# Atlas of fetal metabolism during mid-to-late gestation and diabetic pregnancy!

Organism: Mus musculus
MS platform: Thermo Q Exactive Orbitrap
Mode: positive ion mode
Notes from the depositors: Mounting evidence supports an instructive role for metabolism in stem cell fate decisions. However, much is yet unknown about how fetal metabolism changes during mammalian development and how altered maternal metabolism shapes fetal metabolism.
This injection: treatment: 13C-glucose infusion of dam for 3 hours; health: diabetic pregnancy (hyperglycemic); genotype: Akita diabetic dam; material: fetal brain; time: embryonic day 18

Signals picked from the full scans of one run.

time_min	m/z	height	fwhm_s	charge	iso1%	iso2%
4.05	548.2954	2.9e4	25	-	-	-
4.05	138.0548	2.7e4	44	-	-	-
4.05	437.1689	2.6e4	19	-	-	-
4.05	180.0324	2.6e4	22	-	-	-
4.05	327.1544	2.5e4	16	-	-	-
4.05	357.1646	2.4e4	22	-	-	-
4.05	422.1829	2.0e4	29	-	-	-
4.05	417.1684	2.0e4	19	-	-	-
4.05	297.1641	1.9e4	29	-	-	-
4.05	478.2534	1.9e4	16	-	-	-
4.05	201.1233	1.7e4	41	-	-	-
4.05	318.1903	1.5e4	35	-	-	-
4.11	166.0955	1.6e5	22	1	20	105
4.11	166.1151	1.3e5	19	-	-	-
4.11	166.0554	1.2e5	13	-	-	-
4.11	212.1054	1.1e5	73	-	-	-
4.11	212.1032	9.7e4	67	-	-	-
4.11	166.1122	9.1e4	19	-	-	-
4.11	142.0691	8.3e4	35	-	-	-
4.11	242.1574	7.8e4	64	-	-	-
4.11	245.0764	5.8e4	29	-	-	-
4.11	120.1157	5.0e4	22	-	-	-
4.11	472.1803	5.0e4	22	-	-	-
4.11	227.1386	4.7e4	51	-	-	-
4.11	113.0348	4.4e4	28	-	-	-
4.11	212.1366	4.3e4	99	-	-	-
4.11	247.0919	4.1e4	22	-	-	-
4.11	212.0739	3.8e4	141	-	-	-
4.11	120.0773	3.7e4	16	-	-	-
4.11	316.1359	3.6e4	38	-	-	-
4.11	91.0540	3.4e4	32	-	-	-
4.11	174.0757	3.4e4	48	-	-	-
4.11	167.0654	3.1e4	29	-	-	-
4.11	179.0635	2.7e4	160	-	-	-
4.11	624.2090	2.3e4	22	-	-	-
4.11	288.1548	2.3e4	29	-	-	-
4.11	208.1177	2.2e4	22	-	-	-
4.11	244.1176	2.1e4	135	-	-	-
4.11	83.0609	2.1e4	128	-	-	-
4.11	301.1388	2.1e4	25	-	-	-
4.11	121.0779	1.9e4	22	-	-	-
4.11	79.0541	1.8e4	19	-	-	-
4.11	418.1707	1.8e4	25	-	-	-
4.11	254.1229	1.8e4	19	-	-	-
4.11	171.1720	1.7e4	54	-	-	-
4.11	237.1227	1.5e4	19	-	-	-
4.11	171.0883	1.4e4	29	-	-	-
4.16	212.1772	1.3e5	83	-	-	-
4.16	413.1229	1.1e5	44	-	-	-
4.16	166.1064	1.0e5	38	-	-	-
4.16	212.0865	8.0e4	29	-	-	-
4.16	184.1175	4.7e4	29	-	-	-
4.16	269.0737	4.0e4	32	-	-	-
4.16	517.2014	2.4e4	16	-	-	-
4.16	480.1610	2.1e4	25	-	-	-
4.16	329.0837	2.1e4	25	-	-	-
4.16	150.0761	2.0e4	22	-	-	-
4.16	267.0580	2.0e4	22	-	-	-
4.16	248.0637	1.9e4	32	-	-	-
4.16	301.1699	1.8e4	22	-	-	-
4.16	169.1334	1.7e4	106	-	-	-
4.16	231.0970	1.6e4	13	-	-	-
4.21	119.0704	7.3e4	22	-	-	-
4.21	300.1741	6.8e4	32	-	-	-
4.21	478.1456	5.2e4	32	-	-	-
4.21	166.1007	4.6e4	32	-	-	-
4.21	258.0805	4.2e4	19	-	-	-
4.21	302.1591	4.1e4	19	-	-	-
4.21	203.1025	4.1e4	79	-	-	-
4.21	188.0916	3.6e4	76	-	-	-
4.21	252.1244	3.4e4	16	-	-	-
4.21	352.1229	3.1e4	41	-	-	-
4.21	164.0741	3.0e4	29	-	-	-
4.21	139.0978	2.6e4	19	-	-	-
4.21	102.0915	2.4e4	157	-	-	-
4.21	212.1164	2.3e4	48	-	-	-
4.21	116.0618	1.5e4	25	-	-	-
4.21	320.0960	1.5e4	25	-	-	-
4.21	115.0585	1.5e4	32	-	-	-
4.21	194.0478	1.4e4	19	-	-	-
4.26	166.1073	1.1e5	13	-	-	-
4.26	254.1400	4.6e4	16	-	-	-
4.26	271.1394	2.9e4	35	-	-	-
4.26	212.1390	2.5e4	19	-	-	-
4.26	210.1134	2.3e4	22	-	-	-
4.26	101.0601	1.9e4	29	-	-	-
4.26	168.1226	1.6e4	54	-	-	-
4.26	374.1047	1.5e4	19	-	-	-
4.32	148.0965	1.1e5	28	-	-	-
4.32	137.0027	8.8e4	22	-	-	-
4.32	250.1042	4.7e4	29	-	-	-
4.32	212.0811	4.1e4	19	-	-	-
4.32	208.0983	3.9e4	16	-	-	-
4.32	129.1024	3.9e4	16	-	-	-
4.32	189.1133	3.2e4	207	-	-	-
4.32	365.2061	2.8e4	128	-	-	-
4.32	200.1278	2.7e4	41	-	-	-
4.32	232.1287	2.6e4	29	-	-	-
4.32	362.1197	2.3e4	19	-	-	-
4.32	137.0675	2.1e4	22	-	-	-
4.32	141.1131	1.8e4	51	-	-	-
4.32	133.0792	1.8e4	38	-	-	-
4.32	255.1336	1.7e4	16	-	-	-
4.32	362.0850	1.6e4	22	-	-	-
4.32	224.1279	1.3e4	29	-	-	-
4.37	138.0428	1.2e5	22	-	-	-
4.37	193.0945	1.1e5	76	-	-	-
4.37	158.0810	7.8e4	48	-	-	-
4.37	307.1505	6.1e4	32	-	-	-
4.37	268.1748	5.9e4	16	-	-	-
4.37	330.0588	4.9e4	35	-	-	-
4.37	351.2117	4.9e4	16	-	-	-
4.37	154.0722	4.1e4	22	-	-	-
4.37	212.1115	3.4e4	51	-	-	-
4.37	231.1076	2.7e4	29	-	-	-
4.37	227.1134	2.6e4	28	-	-	-
4.37	299.1263	2.5e4	19	-	-	-
4.37	132.0743	2.0e4	19	-	-	-
4.37	274.1755	2.0e4	35	-	-	-
4.37	186.2215	1.8e4	41	-	-	-
4.37	217.1543	1.5e4	16	-	-	-
4.37	124.0969	1.4e4	22	-	-	-
4.42	132.0806	1.4e5	13	-	-	-
4.42	137.0876	8.9e4	22	-	-	-
4.42	137.0399	6.3e4	16	-	-	-
4.42	233.1128	6.0e4	35	-	-	-
4.42	273.0836	5.5e4	22	-	-	-
4.42	297.1803	4.1e4	25	-	-	-
4.42	601.3323	3.0e4	32	-	-	-
4.42	350.1435	3.0e4	32	-	-	-
4.42	268.2554	2.5e4	16	-	-	-
4.42	253.1289	2.5e4	38	-	-	-
4.42	137.0238	2.4e4	25	-	-	-
4.42	244.1903	2.2e4	22	-	-	-
4.42	298.1849	2.1e4	13	-	-	-
4.42	135.0666	1.8e4	135	-	-	-
4.42	147.1013	1.6e4	25	-	-	-
4.42	104.0990	1.2e4	28	-	-	-
4.47	164.0826	1.7e5	13	-	-	-
4.47	85.0281	1.1e5	13	-	-	-
4.47	200.1756	6.8e4	22	-	-	-
4.47	173.1282	5.8e4	47	-	-	-
4.47	137.0624	5.8e4	32	-	-	-
4.47	137.0278	5.6e4	44	-	-	-
4.47	275.1594	5.2e4	19	-	-	-
4.47	176.0915	5.0e4	115	-	-	-
4.47	263.1960	5.0e4	29	-	-	-
4.47	176.0656	4.1e4	35	-	-	-
4.47	210.0788	3.8e4	41	-	-	-
4.47	241.1119	3.6e4	32	-	-	-
4.47	221.0916	2.7e4	22	-	-	-
4.47	115.1231	2.4e4	67	-	-	-
4.47	197.1129	2.3e4	13	-	-	-
4.47	214.0640	2.1e4	28	-	-	-
4.47	290.2682	1.8e4	131	-	-	-
4.47	349.1958	1.7e4	16	-	-	-
4.47	171.0527	1.5e4	19	-	-	-
4.53	76.0763	2.2e5	32	-	-	-
4.53	192.0653	1.8e5	26	-	-	-
4.53	175.0014	1.8e5	32	-	-	-
4.53	345.1298	1.4e5	22	1	17	-
4.53	205.1201	1.3e5	29	-	-	-
4.53	295.0656	1.3e5	25	-	-	-
4.53	420.1791	8.5e4	29	-	-	-
4.53	136.0755	7.3e4	29	-	-	-
4.53	197.0780	5.1e4	25	-	-	-
4.53	269.1367	4.9e4	29	-	-	-
4.53	237.1958	3.2e4	292	-	-	-
4.53	217.0681	2.9e4	19	-	-	-
4.53	117.1388	2.9e4	19	-	-	-
4.53	247.0476	2.8e4	19	-	-	-
4.53	174.0547	2.7e4	16	-	-	-
4.53	299.1708	2.5e4	13	-	-	-
4.53	243.1700	2.1e4	28	-	-	-
4.58	132.0812	1.5e5	57	-	-	-
4.58	204.1414	8.8e4	35	-	-	-
4.58	204.1071	7.8e4	16	-	-	-
4.58	204.1028	7.7e4	13	-	-	-
4.58	121.1072	7.7e4	19	-	-	-
4.58	132.0929	7.3e4	44	-	-	-
4.58	145.0493	7.2e4	38	-	-	-
4.58	164.0915	6.4e4	69	-	-	-
4.58	121.0863	5.7e4	19	-	-	-
4.58	184.0577	5.6e4	25	-	-	-
4.58	165.0860	5.2e4	32	-	-	-
4.58	427.1810	4.0e4	19	-	-	-
4.58	373.1631	3.1e4	13	-	-	-
4.58	144.1201	3.0e4	25	-	-	-
4.58	162.1303	2.1e4	19	-	-	-
4.58	178.0353	1.9e4	63	-	-	-
4.58	337.1959	1.8e4	29	-	-	-
4.63	267.1334	1.4e5	32	-	-	-
4.63	133.1076	1.2e5	38	-	-	-
4.63	102.0665	1.0e5	29	-	-	-
4.63	122.0691	8.2e4	25	-	-	-
4.63	257.0529	6.6e4	29	-	-	-
4.63	364.1354	4.8e4	29	-	-	-
4.63	168.0765	3.9e4	35	-	-	-
4.63	384.1756	2.5e4	13	-	-	-
4.63	234.9820	2.4e4	67	-	-	-
